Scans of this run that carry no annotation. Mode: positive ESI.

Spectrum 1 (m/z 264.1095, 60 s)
[
ion 264.1078: 100
ion 86.0970: 18
ion 246.0974: 17
ion 179.0372: 16
ion 218.0810: 9
ion 84.0815: 8
ion 231.0750: 7
ion 134.0965: 7
ion 249.0863: 6
ion 95.0228: 6
ion 124.0530: 6
ion 89.9718: 5
ion 181.9418: 5
]

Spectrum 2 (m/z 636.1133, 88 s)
[
ion 264.0179: 100
ion 282.0285: 94
ion 441.0611: 59
ion 238.0389: 11
ion 246.0068: 6
ion 397.0720: 6
ion 256.0497: 5
ion 459.0764: 4
ion 473.4880: 4
ion 300.0376: 3
ion 634.1503: 3
ion 422.8948: 3
ion 121.0793: 3
ion 277.9744: 3
ion 69.9073: 2
ion 79.0415: 2
]

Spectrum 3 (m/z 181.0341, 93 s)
[
ion 181.0340: 100
ion 121.0649: 11
ion 122.0684: 7
ion 109.0478: 6
]

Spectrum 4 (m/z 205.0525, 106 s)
[
ion 205.0526: 100
ion 130.1227: 17
ion 108.0451: 13
ion 146.0597: 8
ion 188.0706: 7
ion 166.9991: 7
ion 95.0740: 6
]

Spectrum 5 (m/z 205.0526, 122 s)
[
ion 94.0531: 100
ion 205.0519: 31
ion 161.0601: 9
ion 188.0710: 8
ion 146.0603: 8
ion 187.0394: 8
ion 67.0426: 7
ion 130.1229: 7
ion 108.0451: 5
ion 194.0463: 4
ion 156.1337: 4
ion 95.0566: 4
ion 130.0687: 4
ion 139.9313: 4
ion 96.0453: 4
ion 112.0898: 4
ion 138.0995: 4
ion 100.0963: 3
ion 64.9255: 3
ion 51.0083: 3
]

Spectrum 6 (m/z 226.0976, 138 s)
[
ion 166.0500: 100
ion 226.0973: 70
ion 208.0608: 21
ion 208.0065: 17
ion 148.0396: 17
ion 153.0419: 12
ion 184.0870: 7
ion 209.1290: 7
ion 84.0814: 6
ion 152.0344: 4
ion 180.1018: 4
ion 120.0449: 4
ion 185.0712: 3
ion 184.0708: 3
ion 86.0971: 3
ion 135.0327: 3
ion 125.0702: 3
ion 194.0067: 3
ion 167.9369: 2
ion 125.9095: 2
]

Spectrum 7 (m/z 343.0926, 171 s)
[
ion 325.0816: 100
ion 307.0722: 49
ion 162.0550: 47
ion 218.0792: 32
ion 86.0970: 25
ion 70.0658: 24
ion 251.1250: 23
ion 84.0813: 21
ion 283.0974: 20
ion 146.0605: 20
ion 325.1166: 19
ion 124.0762: 16
ion 172.0397: 15
ion 72.0816: 14
ion 126.0920: 14
ion 148.0739: 12
ion 116.0709: 11
ion 190.0496: 9
ion 136.0765: 8
ion 324.2216: 8
ion 83.0866: 8
ion 180.0652: 7
ion 207.1691: 7
ion 197.8898: 7
ion 115.0370: 7
ion 120.0667: 7
ion 145.8557: 6
ion 138.1457: 6
ion 54.9461: 5
]

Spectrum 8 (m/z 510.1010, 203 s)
[
ion 249.0567: 100
ion 94.0531: 57
ion 266.0355: 34
ion 184.0871: 31
ion 260.1182: 23
ion 95.0609: 21
ion 234.0463: 15
ion 261.1270: 12
ion 185.0948: 10
ion 292.1070: 10
ion 180.1021: 9
ion 340.0758: 8
ion 259.1113: 6
ion 167.0732: 5
ion 276.1132: 5
ion 326.0948: 5
ion 291.0998: 4
ion 157.0065: 4
ion 156.0118: 4
ion 385.1385: 3
ion 482.0941: 3
ion 182.0842: 3
ion 168.0686: 3
ion 168.0809: 3
ion 169.0760: 3
ion 166.0651: 2
ion 70.0658: 2
ion 67.0423: 2
ion 138.0914: 2
]

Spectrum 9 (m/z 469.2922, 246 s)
[
ion 469.2865: 100
ion 107.0860: 13
ion 109.1016: 12
ion 380.3051: 12
ion 95.0862: 11
ion 145.1013: 10
ion 451.3214: 10
ion 121.1017: 9
ion 83.0862: 9
ion 173.1326: 9
ion 398.3142: 9
ion 133.1015: 8
ion 119.0859: 8
ion 159.1171: 8
ion 201.1641: 7
ion 195.0636: 7
ion 81.0704: 7
ion 182.0545: 7
ion 205.1582: 6
ion 199.1470: 6
ion 379.3007: 6
ion 187.1487: 6
ion 93.0703: 6
ion 147.1168: 6
ion 183.1163: 5
ion 203.1435: 5
ion 185.1316: 5
ion 169.1018: 5
ion 131.0859: 5
ion 191.1445: 5
ion 257.1124: 5
ion 180.1019: 5
ion 157.1006: 5
ion 197.1322: 5
ion 171.1176: 5
ion 423.3246: 4
]

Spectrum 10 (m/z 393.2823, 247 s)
[
ion 95.0861: 100
ion 83.0863: 91
ion 124.0763: 78
ion 109.1019: 72
ion 126.0920: 71
ion 81.0708: 68
ion 185.1327: 66
ion 159.1170: 66
ion 283.1718: 59
ion 147.0811: 55
ion 375.2203: 54
ion 183.1172: 53
ion 145.1020: 51
ion 93.0707: 51
ion 97.1018: 50
ion 211.1471: 50
ion 251.1805: 50
ion 169.1015: 48
ion 133.1011: 47
ion 236.0818: 45
ion 55.0550: 44
ion 107.0868: 43
ion 91.0552: 41
ion 215.8530: 41
ion 257.1531: 40
ion 246.8840: 39
ion 105.0706: 38
ion 164.9140: 35
]

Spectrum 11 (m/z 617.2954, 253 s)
[
ion 148.0757: 100
ion 166.0861: 57
ion 301.1547: 35
ion 273.1594: 10
ion 180.1025: 9
ion 283.1444: 8
ion 202.0834: 6
ion 291.1704: 5
ion 126.0921: 4
ion 511.2345: 4
ion 120.0812: 4
ion 112.8598: 3
ion 272.9170: 3
]

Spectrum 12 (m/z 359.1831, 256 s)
[
ion 359.1828: 100
ion 341.1726: 17
ion 159.1172: 10
ion 81.0704: 9
ion 341.2478: 8
ion 135.1174: 8
ion 266.9417: 7
ion 187.1470: 7
ion 86.0966: 7
ion 75.9698: 7
ion 109.1015: 6
ion 185.1322: 6
ion 200.2197: 5
]

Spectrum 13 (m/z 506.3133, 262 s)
[
ion 196.0604: 100
ion 178.0497: 36
ion 134.0601: 15
ion 160.0391: 9
ion 488.2961: 3
ion 153.0417: 3
ion 154.0496: 2
ion 470.2896: 2
]

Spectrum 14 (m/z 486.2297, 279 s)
[
ion 445.2037: 100
ion 196.0603: 50
ion 463.2144: 30
ion 450.2642: 11
ion 91.9192: 9
ion 371.1655: 8
ion 427.1936: 8
ion 90.0063: 5
]

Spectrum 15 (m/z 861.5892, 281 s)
[
ion 471.3087: 100
ion 413.2668: 93
ion 435.2480: 10
ion 472.3150: 6
ion 80.9484: 4
ion 744.4395: 4
ion 73.0506: 4
ion 91.9181: 3
]

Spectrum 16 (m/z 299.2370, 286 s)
[
ion 299.2332: 100
ion 95.0860: 29
ion 281.2263: 27
ion 81.0706: 25
ion 81.0341: 22
ion 57.0707: 22
ion 93.0704: 18
ion 185.1329: 18
ion 69.0706: 17
ion 67.0551: 17
ion 131.0858: 17
ion 71.0862: 15
ion 145.1014: 14
ion 109.1016: 13
ion 121.1015: 12
ion 83.0861: 12
ion 135.1168: 12
ion 105.0704: 11
ion 211.1483: 11
ion 169.1015: 11
ion 149.1328: 11
ion 107.0860: 11
ion 119.0857: 10
ion 79.0548: 10
ion 157.1012: 9
ion 133.1010: 9
ion 95.0497: 9
ion 183.1169: 9
ion 147.1172: 9
ion 85.1016: 8
ion 171.1173: 8
ion 123.1174: 8
ion 129.0702: 8
ion 197.1311: 8
ion 55.0550: 7
ion 173.1331: 7
]

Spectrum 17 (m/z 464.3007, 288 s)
[
ion 346.2378: 100
ion 328.2272: 42
ion 272.2089: 10
ion 254.1989: 6
ion 290.2195: 5
ion 95.0861: 4
ion 271.2056: 3
ion 446.2890: 3
ion 81.0705: 3
ion 196.0606: 3
ion 166.0499: 3
ion 253.1948: 3
ion 126.0220: 2
ion 136.0396: 2
ion 289.2161: 2
ion 75.0268: 2
]

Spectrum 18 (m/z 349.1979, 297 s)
[
ion 349.1982: 100
ion 163.0761: 7
ion 205.7696: 7
ion 313.0339: 7
ion 95.0857: 6
ion 165.9639: 6
ion 58.0761: 6
ion 57.9915: 5
]

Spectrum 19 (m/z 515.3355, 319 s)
[
ion 515.3322: 100
ion 497.3237: 21
ion 137.0462: 12
ion 496.8642: 7
ion 407.1245: 7
ion 381.0169: 6
ion 340.8247: 6
ion 67.0539: 5
]

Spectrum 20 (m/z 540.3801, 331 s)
[
ion 540.3822: 100
ion 438.3480: 69
ion 380.3051: 41
ion 180.1024: 9
ion 176.8799: 7
ion 50.0637: 5
]

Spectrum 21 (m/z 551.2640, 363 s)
[
ion 551.2644: 100
ion 523.2693: 15
ion 495.2711: 12
ion 168.0641: 9
ion 121.1020: 9
ion 95.0864: 9
ion 169.2065: 7
ion 55.9831: 7
ion 68.0572: 6
]

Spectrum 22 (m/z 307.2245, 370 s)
[
ion 307.2241: 100
ion 95.0861: 12
ion 109.1017: 9
ion 178.1591: 7
ion 236.9405: 6
ion 219.8769: 6
ion 118.9250: 6
ion 59.9371: 5
]

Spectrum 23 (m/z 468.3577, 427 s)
[
ion 468.3574: 100
ion 309.3587: 14
ion 186.0650: 11
ion 305.2834: 7
ion 134.0875: 7
ion 324.7260: 6
ion 169.8872: 6
ion 201.1796: 6
ion 70.9926: 5
]

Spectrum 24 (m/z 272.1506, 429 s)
[
ion 272.1500: 100
ion 230.1401: 44
ion 231.1246: 19
ion 149.0717: 7
ion 102.0761: 5
]

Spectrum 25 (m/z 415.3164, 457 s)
[
ion 415.3156: 100
ion 151.0753: 16
ion 177.0910: 15
ion 191.1076: 9
ion 405.2441: 6
ion 138.1089: 5
ion 275.9311: 5
]

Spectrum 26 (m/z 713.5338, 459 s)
[
ion 393.2614: 100
ion 305.1719: 65
ion 97.0264: 26
ion 140.0448: 19
ion 153.0524: 18
ion 224.1380: 12
ion 265.1401: 11
ion 256.2103: 11
ion 333.2433: 10
ion 319.1857: 9
ion 240.0952: 8
ion 144.8766: 7
]

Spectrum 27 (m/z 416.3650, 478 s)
[
ion 416.3648: 100
ion 151.0754: 85
ion 191.1060: 29
ion 150.0675: 29
ion 286.8867: 5
ion 177.0904: 5
ion 164.0831: 5
ion 389.8813: 4
ion 78.9869: 4
]

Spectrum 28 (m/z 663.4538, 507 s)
[
ion 495.2656: 100
ion 439.2037: 83
ion 383.1408: 58
ion 551.3302: 39
ion 327.0782: 32
ion 57.0706: 28
ion 607.3892: 17
ion 261.8034: 5
ion 466.2061: 5
ion 106.8508: 4
ion 146.9987: 4
ion 96.0057: 4
ion 64.9096: 4
]

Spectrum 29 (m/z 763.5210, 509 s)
[
ion 101.0714: 100
ion 59.0611: 33
ion 60.0453: 13
ion 403.2828: 11
ion 401.2663: 9
ion 309.3660: 7
ion 663.6098: 4
ion 404.1367: 4
ion 201.1612: 4
ion 709.3959: 4
ion 425.1807: 3
ion 458.8485: 3
]

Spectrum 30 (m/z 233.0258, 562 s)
[
ion 104.0087: 100
ion 87.9776: 60
ion 147.0140: 30
ion 150.0664: 21
ion 105.0037: 20
ion 83.0613: 9
ion 148.0870: 9
ion 102.9961: 8
ion 108.9418: 7
ion 94.9969: 7
]

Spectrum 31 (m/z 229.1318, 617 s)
[
ion 188.1058: 100
ion 187.0976: 35
ion 147.0791: 10
ion 147.0665: 8
ion 229.1321: 5
ion 106.0403: 3
ion 65.0269: 3
ion 106.0533: 2
ion 100.1228: 2
]

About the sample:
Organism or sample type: Homo sapiens
Instrument: Q Exactive
Study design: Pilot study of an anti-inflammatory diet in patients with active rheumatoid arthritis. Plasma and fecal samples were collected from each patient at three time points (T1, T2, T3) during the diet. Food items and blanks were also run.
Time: visit T3
Extract: methanol-water (1:1)
Method: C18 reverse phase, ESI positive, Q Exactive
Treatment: anti-inflammatory diet
Material: feces
Clinical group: rheumatoid arthritis
Study: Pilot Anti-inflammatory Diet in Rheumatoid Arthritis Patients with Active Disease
